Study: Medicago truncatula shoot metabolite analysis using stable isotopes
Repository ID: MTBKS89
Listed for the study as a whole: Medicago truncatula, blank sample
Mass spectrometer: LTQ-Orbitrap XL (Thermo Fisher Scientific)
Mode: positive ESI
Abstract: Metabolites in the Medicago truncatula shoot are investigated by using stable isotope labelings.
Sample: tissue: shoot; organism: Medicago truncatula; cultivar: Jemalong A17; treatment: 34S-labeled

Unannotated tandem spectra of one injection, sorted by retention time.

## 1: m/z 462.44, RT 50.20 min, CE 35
399.04(2%)  427.19(3%)  444.41(100%)  445.20(8%)

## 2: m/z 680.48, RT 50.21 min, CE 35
311.19(5%)  319.46(5%)  325.44(5%)  338.99(5%)  387.45(5%)  389.30(9%)  424.18(7%)  449.59(5%)  463.34(7%)  497.46(4%)  517.42(5%)  522.72(6%)  530.67(5%)  538.95(6%)  571.43(6%)  591.44(5%)  615.89(5%)  616.52(10%)  617.66(8%)  618.85(5%)  620.69(7%)  623.73(12%)  634.95(9%)  645.03(10%)  661.10(15%)  661.84(56%)  662.92(100%)  663.69(28%)

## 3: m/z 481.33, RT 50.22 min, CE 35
221.29(2%)  225.21(2%)  283.22(2%)  294.87(2%)  309.23(3%)  327.15(3%)  351.40(4%)  365.62(3%)  407.35(2%)  421.47(3%)  423.27(5%)  434.64(3%)  435.48(3%)  445.40(4%)  449.49(2%)  463.35(100%)  464.31(6%)

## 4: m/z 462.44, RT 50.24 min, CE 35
427.07(3%)  444.41(100%)  445.43(11%)

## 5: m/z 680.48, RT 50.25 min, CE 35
331.28(9%)  357.44(6%)  387.45(7%)  388.83(7%)  395.31(13%)  404.87(9%)  417.50(8%)  423.38(7%)  424.43(8%)  467.50(9%)  468.26(8%)  483.29(7%)  513.62(6%)  534.31(7%)  539.54(9%)  575.36(7%)  605.88(11%)  616.95(8%)  619.57(8%)  620.54(18%)  624.56(9%)  633.59(8%)  635.55(11%)  644.76(21%)  659.98(10%)  661.59(97%)  662.57(100%)  663.46(90%)

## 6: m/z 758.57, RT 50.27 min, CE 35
445.36(7%)  475.40(7%)  496.28(8%)  503.48(14%)  511.51(6%)  529.44(93%)  530.49(9%)  561.34(88%)  562.57(7%)  599.60(7%)  615.60(8%)  616.65(8%)  626.53(6%)  655.22(8%)  673.44(8%)  691.38(8%)  697.52(5%)  699.63(6%)  704.84(9%)  705.45(100%)  711.47(6%)  713.41(6%)  714.59(6%)  722.92(26%)  738.84(9%)  739.55(14%)  740.47(14%)  741.52(13%)

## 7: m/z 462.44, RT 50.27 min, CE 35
194.03(2%)  402.43(2%)  426.59(3%)  444.45(100%)  445.33(10%)

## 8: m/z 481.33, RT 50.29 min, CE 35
219.11(3%)  291.15(2%)  293.29(4%)  295.15(3%)  309.26(5%)  340.39(3%)  363.22(2%)  393.41(3%)  421.35(8%)  422.81(2%)  423.61(2%)  435.28(3%)  445.72(3%)  463.33(100%)  464.63(4%)

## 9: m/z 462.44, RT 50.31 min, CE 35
402.33(2%)  426.74(6%)  444.39(100%)  445.38(5%)

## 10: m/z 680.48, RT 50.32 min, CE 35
311.45(9%)  349.17(10%)  368.67(7%)  379.68(5%)  392.39(9%)  395.43(8%)  407.20(11%)  411.48(6%)  465.37(7%)  477.53(7%)  508.22(10%)  518.58(9%)  520.56(5%)  521.38(9%)  533.34(10%)  617.28(9%)  619.92(5%)  621.80(8%)  624.50(10%)  626.40(6%)  627.49(7%)  633.12(6%)  635.43(6%)  644.09(20%)  644.82(6%)  661.77(92%)  662.57(100%)  663.47(29%)

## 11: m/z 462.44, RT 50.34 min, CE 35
403.28(2%)  427.47(3%)  430.65(2%)  444.36(100%)  445.33(11%)

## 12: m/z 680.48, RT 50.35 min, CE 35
331.49(5%)  336.45(5%)  365.38(5%)  368.51(5%)  387.40(7%)  389.36(11%)  431.66(5%)  434.55(8%)  461.58(6%)  494.62(5%)  522.65(6%)  547.49(5%)  550.24(6%)  594.10(5%)  606.58(10%)  617.43(9%)  620.27(13%)  622.43(6%)  631.19(8%)  633.45(10%)  634.96(8%)  643.63(7%)  644.54(6%)  645.21(5%)  648.32(6%)  661.52(37%)  662.43(100%)  663.33(67%)

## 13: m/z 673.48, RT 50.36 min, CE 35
286.90(6%)  293.49(5%)  309.44(9%)  315.29(5%)  333.31(11%)  335.16(10%)  351.09(6%)  367.43(5%)  389.25(8%)  391.32(7%)  427.23(5%)  462.50(5%)  476.46(7%)  521.24(17%)  575.54(69%)  599.54(10%)  612.69(8%)  613.67(12%)  615.64(15%)  627.65(7%)  629.56(12%)  636.59(14%)  637.60(11%)  643.66(8%)  653.33(6%)  654.74(72%)  655.52(100%)  656.36(26%)

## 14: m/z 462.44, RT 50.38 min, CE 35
404.53(3%)  416.88(3%)  444.40(100%)  445.39(16%)

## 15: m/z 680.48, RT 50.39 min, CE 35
253.25(7%)  292.47(4%)  311.42(5%)  333.42(6%)  337.19(7%)  395.45(5%)  451.25(6%)  491.39(9%)  508.31(6%)  535.57(10%)  539.43(8%)  540.69(5%)  567.12(6%)  575.94(5%)  580.17(7%)  593.45(13%)  606.66(10%)  620.71(7%)  624.48(6%)  633.63(10%)  634.48(8%)  635.46(5%)  636.42(6%)  643.58(10%)  644.69(8%)  661.60(79%)  662.70(100%)  663.36(70%)

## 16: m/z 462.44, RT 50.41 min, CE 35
209.22(2%)  249.38(3%)  427.28(5%)  444.39(100%)  445.26(15%)

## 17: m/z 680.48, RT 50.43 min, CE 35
220.96(4%)  273.14(6%)  336.42(6%)  339.62(6%)  350.34(6%)  389.06(4%)  403.95(6%)  477.66(5%)  478.84(5%)  491.45(7%)  494.32(6%)  568.36(9%)  575.37(5%)  581.88(7%)  616.62(13%)  617.57(6%)  619.49(11%)  620.56(14%)  621.67(5%)  624.67(7%)  633.37(7%)  634.49(18%)  635.62(8%)  644.12(21%)  647.97(6%)  661.68(52%)  662.81(100%)  663.60(31%)

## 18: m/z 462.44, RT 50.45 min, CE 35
320.23(2%)  368.67(3%)  402.71(3%)  426.66(3%)  427.39(3%)  444.52(100%)  445.60(2%)

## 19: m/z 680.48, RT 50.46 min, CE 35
271.25(7%)  311.36(7%)  313.39(7%)  319.39(8%)  331.22(6%)  339.42(10%)  395.50(16%)  402.31(6%)  407.32(6%)  423.74(6%)  451.30(10%)  491.54(8%)  503.96(9%)  532.16(7%)  575.29(12%)  578.36(6%)  581.05(6%)  617.38(14%)  620.51(20%)  621.92(7%)  622.80(6%)  627.03(7%)  634.80(10%)  645.30(14%)  648.50(10%)  661.44(81%)  662.51(100%)  663.43(83%)

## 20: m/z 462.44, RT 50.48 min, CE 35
416.55(3%)  427.29(5%)  444.43(100%)  445.32(12%)

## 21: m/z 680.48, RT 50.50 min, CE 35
349.39(10%)  354.70(5%)  389.29(8%)  391.40(6%)  395.30(6%)  408.58(7%)  441.27(5%)  451.50(12%)  475.73(6%)  539.36(13%)  550.12(6%)  598.90(5%)  602.43(6%)  605.64(7%)  617.55(11%)  619.35(10%)  620.55(18%)  621.51(12%)  633.27(7%)  634.27(7%)  637.74(6%)  644.13(11%)  644.86(9%)  645.56(6%)  648.36(10%)  661.78(56%)  662.85(100%)  663.64(28%)

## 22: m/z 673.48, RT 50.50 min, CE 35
287.19(9%)  333.38(26%)  351.42(17%)  365.34(8%)  369.23(19%)  371.40(8%)  393.21(12%)  397.44(7%)  408.94(8%)  417.34(11%)  421.37(8%)  461.46(8%)  483.34(16%)  521.32(18%)  525.08(7%)  539.64(8%)  571.61(8%)  575.52(80%)  599.47(7%)  611.70(7%)  613.39(20%)  614.48(14%)  615.52(15%)  629.38(8%)  637.43(12%)  653.59(11%)  654.93(70%)  655.70(100%)

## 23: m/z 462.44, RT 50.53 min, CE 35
399.33(3%)  417.34(3%)  426.60(4%)  427.29(3%)  443.37(2%)  444.42(100%)  445.30(14%)

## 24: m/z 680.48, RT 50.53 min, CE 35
265.18(8%)  339.60(5%)  349.25(5%)  368.31(6%)  395.73(6%)  417.40(7%)  423.32(9%)  472.43(5%)  475.99(7%)  492.33(9%)  493.53(5%)  508.05(9%)  536.57(6%)  539.63(5%)  540.67(5%)  567.75(5%)  576.09(7%)  599.45(6%)  619.64(7%)  620.51(15%)  624.61(8%)  634.48(8%)  643.50(7%)  644.74(25%)  648.47(23%)  661.80(65%)  662.89(100%)  663.74(9%)

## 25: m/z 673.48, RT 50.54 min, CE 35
265.22(6%)  267.16(6%)  285.48(6%)  288.34(5%)  331.29(6%)  333.53(7%)  335.35(7%)  353.37(8%)  369.43(5%)  371.41(6%)  389.32(17%)  411.45(6%)  443.46(6%)  501.42(6%)  521.02(9%)  537.51(5%)  575.49(58%)  581.59(7%)  599.22(6%)  611.22(5%)  613.77(17%)  614.74(12%)  615.60(10%)  627.54(7%)  637.34(22%)  654.83(56%)  655.51(100%)  656.37(21%)

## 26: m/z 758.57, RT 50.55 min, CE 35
371.08(22%)  425.13(27%)  450.50(35%)  463.53(50%)  476.40(20%)  478.79(21%)  479.61(29%)  491.36(22%)  496.41(47%)  502.42(49%)  503.33(25%)  511.44(23%)  560.87(25%)  571.49(22%)  597.33(30%)  599.51(32%)  615.66(100%)  616.72(30%)  617.67(27%)  669.19(22%)  696.80(20%)  697.70(23%)  714.55(20%)  723.56(35%)  738.53(89%)  739.56(28%)  740.54(88%)  741.48(65%)

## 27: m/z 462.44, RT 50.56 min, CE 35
213.23(3%)  369.11(3%)  374.43(3%)  399.26(3%)  408.94(2%)  416.43(2%)  426.41(5%)  427.36(10%)  443.94(13%)  444.63(100%)

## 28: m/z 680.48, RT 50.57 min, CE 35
325.27(8%)  369.65(4%)  387.30(6%)  398.94(4%)  407.22(4%)  449.46(4%)  466.08(5%)  478.39(4%)  493.38(6%)  507.41(5%)  539.51(10%)  548.07(4%)  568.48(8%)  588.67(4%)  589.69(4%)  593.95(5%)  603.53(6%)  606.30(5%)  617.27(6%)  620.59(6%)  623.42(4%)  624.41(5%)  635.91(6%)  644.00(16%)  648.43(19%)  661.63(47%)  662.56(100%)  663.53(30%)

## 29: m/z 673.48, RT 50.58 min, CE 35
269.32(4%)  288.95(6%)  291.24(4%)  333.33(8%)  335.19(4%)  367.28(4%)  389.60(8%)  391.53(3%)  393.44(4%)  409.29(4%)  417.33(4%)  443.49(8%)  461.44(5%)  485.64(3%)  521.15(6%)  557.26(8%)  569.49(4%)  575.48(52%)  585.46(7%)  599.40(9%)  613.83(9%)  615.42(8%)  627.43(10%)  637.55(10%)  641.53(5%)  654.73(43%)  655.58(100%)  656.71(6%)

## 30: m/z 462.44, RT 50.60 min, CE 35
193.10(3%)  330.19(2%)  385.30(3%)  402.40(3%)  403.35(4%)  408.20(2%)  409.28(3%)  427.10(6%)  430.50(2%)  443.09(2%)  444.46(100%)  445.38(17%)

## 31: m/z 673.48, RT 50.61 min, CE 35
242.92(8%)  287.09(7%)  294.98(8%)  311.28(13%)  333.36(18%)  335.41(7%)  347.24(8%)  351.16(10%)  367.40(8%)  369.26(12%)  381.18(9%)  387.33(8%)  393.39(8%)  395.27(10%)  425.28(8%)  443.23(12%)  475.48(8%)  543.65(7%)  575.55(89%)  601.64(9%)  613.58(18%)  615.39(32%)  619.59(8%)  627.52(9%)  637.57(20%)  654.88(100%)  655.63(100%)  656.33(16%)

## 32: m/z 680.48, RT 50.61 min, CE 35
215.01(8%)  339.35(9%)  348.56(7%)  407.32(8%)  410.45(9%)  491.50(8%)  492.28(12%)  508.47(9%)  522.53(8%)  523.45(6%)  568.53(9%)  578.42(8%)  592.11(10%)  606.60(6%)  616.89(11%)  617.75(11%)  620.46(8%)  627.38(6%)  633.36(13%)  635.33(6%)  643.44(12%)  644.41(11%)  645.37(10%)  648.38(25%)  661.74(87%)  662.72(100%)  663.34(52%)  664.39(10%)

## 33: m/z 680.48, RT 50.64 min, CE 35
221.01(5%)  313.38(8%)  325.46(6%)  339.46(5%)  367.42(6%)  373.33(7%)  441.53(5%)  449.64(6%)  466.68(6%)  473.89(7%)  478.06(5%)  539.75(9%)  591.48(7%)  603.50(8%)  606.55(14%)  608.64(7%)  615.47(9%)  618.65(5%)  620.28(10%)  622.44(10%)  624.37(13%)  636.70(6%)  644.54(18%)  645.61(13%)  648.78(9%)  661.66(46%)  662.60(100%)  663.33(55%)

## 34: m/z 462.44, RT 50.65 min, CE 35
151.28(2%)  169.03(2%)  193.15(2%)  389.94(2%)  399.18(5%)  402.43(3%)  406.47(3%)  426.51(3%)  427.28(6%)  444.50(100%)  445.46(13%)

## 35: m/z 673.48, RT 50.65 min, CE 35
267.29(6%)  269.23(8%)  286.89(9%)  333.34(12%)  335.09(9%)  339.21(6%)  351.19(13%)  353.34(8%)  369.37(11%)  389.39(11%)  405.33(7%)  425.50(11%)  443.49(12%)  461.25(8%)  473.55(7%)  483.41(9%)  517.33(8%)  543.21(8%)  575.50(89%)  613.54(17%)  615.62(16%)  627.50(17%)  628.37(8%)  637.36(24%)  653.23(10%)  654.58(31%)  655.50(100%)  656.41(11%)

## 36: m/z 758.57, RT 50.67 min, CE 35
475.01(22%)  476.47(30%)  478.45(23%)  496.37(41%)  502.71(34%)  503.44(23%)  570.51(25%)  571.54(22%)  594.33(19%)  599.71(60%)  613.60(17%)  614.63(25%)  615.58(100%)  616.52(35%)  617.72(23%)  665.52(17%)  693.96(22%)  697.56(27%)  699.18(24%)  701.75(24%)  705.49(19%)  721.49(45%)  722.26(17%)  723.35(35%)  738.56(38%)  739.69(63%)  740.74(53%)  741.51(69%)

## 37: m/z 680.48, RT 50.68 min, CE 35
262.00(11%)  329.61(9%)  339.31(15%)  398.35(10%)  422.43(12%)  452.70(11%)  463.12(9%)  497.53(8%)  534.67(9%)  549.57(14%)  550.59(12%)  552.59(9%)  556.24(8%)  568.94(9%)  579.19(9%)  592.47(9%)  599.24(17%)  617.04(14%)  620.31(10%)  623.69(18%)  634.49(23%)  635.52(10%)  644.62(9%)  648.55(12%)  659.89(9%)  661.76(100%)  662.71(84%)  663.46(54%)

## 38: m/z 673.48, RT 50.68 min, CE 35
277.29(9%)  321.27(5%)  333.47(6%)  335.33(7%)  367.33(6%)  369.42(7%)  389.37(11%)  392.85(7%)  399.31(5%)  405.38(7%)  435.03(7%)  443.13(8%)  461.40(14%)  485.52(6%)  489.45(6%)  498.16(6%)  501.55(6%)  521.19(13%)  575.37(52%)  585.27(12%)  613.76(7%)  627.64(12%)  629.17(5%)  637.48(18%)  645.30(9%)  654.75(60%)  655.48(100%)  656.42(23%)

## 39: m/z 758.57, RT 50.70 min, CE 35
281.21(19%)  335.26(16%)  443.17(21%)  496.48(34%)  502.50(26%)  503.54(16%)  536.24(15%)  561.64(17%)  570.62(16%)  571.70(32%)  599.58(44%)  600.59(23%)  615.54(100%)  617.55(30%)  652.68(16%)  667.51(15%)  697.09(15%)  698.21(17%)  703.05(14%)  705.60(21%)  712.57(16%)  722.57(19%)  723.52(20%)  738.27(30%)  739.05(18%)  739.66(71%)  740.82(78%)  741.67(71%)

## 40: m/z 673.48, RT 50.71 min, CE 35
323.21(8%)  333.35(16%)  335.52(9%)  351.25(8%)  369.36(11%)  389.18(9%)  390.97(6%)  395.28(10%)  443.50(8%)  461.50(14%)  504.36(7%)  511.50(5%)  522.32(6%)  559.70(7%)  575.52(44%)  585.41(5%)  587.45(7%)  599.48(7%)  611.67(6%)  613.00(5%)  613.65(19%)  615.48(5%)  627.28(14%)  629.62(12%)  637.40(23%)  642.59(5%)  655.06(100%)  655.82(58%)

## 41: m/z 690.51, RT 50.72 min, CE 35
278.30(3%)  283.56(3%)  298.61(2%)  343.62(3%)  349.48(4%)  433.24(4%)  479.58(3%)  492.85(2%)  519.62(3%)  549.40(2%)  557.77(3%)  575.56(64%)  605.18(2%)  616.56(3%)  627.52(3%)  629.61(8%)  631.47(4%)  632.29(2%)  637.31(4%)  643.61(6%)  644.60(2%)  645.54(3%)  653.68(4%)  654.92(9%)  655.63(9%)  671.67(55%)  672.98(100%)

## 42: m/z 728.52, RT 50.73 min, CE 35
317.67(4%)  335.32(5%)  336.19(4%)  437.36(4%)  449.20(4%)  471.37(3%)  472.42(3%)  489.40(4%)  529.35(5%)  530.41(4%)  579.47(4%)  580.59(5%)  587.50(100%)  599.00(7%)  599.65(54%)  615.71(7%)  616.71(4%)  629.62(12%)  630.62(10%)  640.58(3%)  648.68(4%)  649.46(4%)  682.56(3%)  691.56(3%)  693.34(7%)  709.40(12%)  710.26(19%)  711.22(74%)

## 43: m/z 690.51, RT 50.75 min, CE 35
296.33(3%)  307.14(3%)  345.22(4%)  393.39(4%)  413.16(3%)  434.28(3%)  516.69(3%)  527.35(3%)  543.37(3%)  559.54(3%)  561.59(6%)  575.62(51%)  587.79(3%)  616.41(3%)  629.57(8%)  630.78(3%)  631.59(6%)  632.80(3%)  637.56(3%)  643.61(3%)  644.53(3%)  645.65(8%)  653.69(7%)  655.32(30%)  669.89(3%)  671.66(67%)  672.79(100%)  673.46(29%)

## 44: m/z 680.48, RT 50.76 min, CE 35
353.49(5%)  367.54(9%)  368.37(5%)  376.15(6%)  392.36(5%)  393.34(8%)  409.26(8%)  423.87(8%)  446.75(6%)  462.42(6%)  477.60(5%)  505.02(5%)  531.56(5%)  546.55(6%)  562.55(6%)  591.67(6%)  593.98(5%)  603.55(6%)  617.04(10%)  620.39(9%)  633.74(6%)  635.09(18%)  644.70(17%)  648.26(17%)  661.50(45%)  662.53(100%)  663.26(58%)  663.90(7%)

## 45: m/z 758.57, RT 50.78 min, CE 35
351.35(25%)  411.41(26%)  413.32(26%)  435.38(32%)  443.44(31%)  451.47(28%)  460.43(30%)  476.27(29%)  478.54(39%)  479.37(32%)  496.46(26%)  501.97(49%)  519.41(71%)  571.46(81%)  581.23(26%)  599.60(77%)  601.73(35%)  615.66(84%)  619.18(42%)  643.69(26%)  664.70(31%)  722.56(34%)  723.39(31%)  738.39(58%)  739.44(100%)  740.93(99%)  741.69(27%)  742.38(39%)

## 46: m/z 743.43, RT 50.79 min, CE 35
465.32(34%)  519.40(100%)  520.53(2%)

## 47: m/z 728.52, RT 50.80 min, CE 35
263.15(3%)  335.33(4%)  425.63(4%)  449.70(11%)  454.49(4%)  471.59(4%)  497.26(3%)  512.65(3%)  531.54(6%)  559.59(4%)  573.58(5%)  585.68(6%)  587.41(100%)  599.62(58%)  615.72(6%)  629.66(5%)  630.64(14%)  649.29(4%)  665.31(4%)  667.75(4%)  668.66(3%)  669.74(5%)  682.10(4%)  685.47(3%)  693.41(4%)  709.61(18%)  710.92(75%)  711.57(39%)

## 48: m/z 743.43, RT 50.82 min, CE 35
465.30(36%)  519.43(100%)  520.38(2%)

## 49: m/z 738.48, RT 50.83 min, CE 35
458.35(10%)  459.26(58%)  463.27(8%)  472.36(8%)  479.78(10%)  481.43(12%)  509.28(10%)  537.79(11%)  541.51(11%)  575.60(17%)  594.78(13%)  595.62(36%)  596.75(53%)  597.64(100%)  621.65(15%)  640.46(8%)  650.66(8%)  663.43(10%)  664.47(16%)  676.90(8%)  677.62(8%)  682.25(8%)  695.41(58%)  702.49(8%)  703.58(12%)  719.51(42%)  720.47(36%)  721.25(10%)

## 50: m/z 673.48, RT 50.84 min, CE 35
264.95(7%)  287.18(10%)  333.39(12%)  369.47(6%)  389.28(11%)  405.15(6%)  427.20(7%)  445.42(8%)  461.38(11%)  499.33(6%)  513.36(8%)  521.16(8%)  543.14(9%)  569.57(6%)  575.06(9%)  575.69(60%)  581.39(8%)  583.37(10%)  585.60(8%)  598.62(6%)  613.54(21%)  615.50(15%)  627.60(10%)  637.81(7%)  653.79(7%)  654.90(81%)  655.67(100%)  656.57(16%)

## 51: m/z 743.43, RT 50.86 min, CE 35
465.28(38%)  519.35(100%)  520.42(2%)
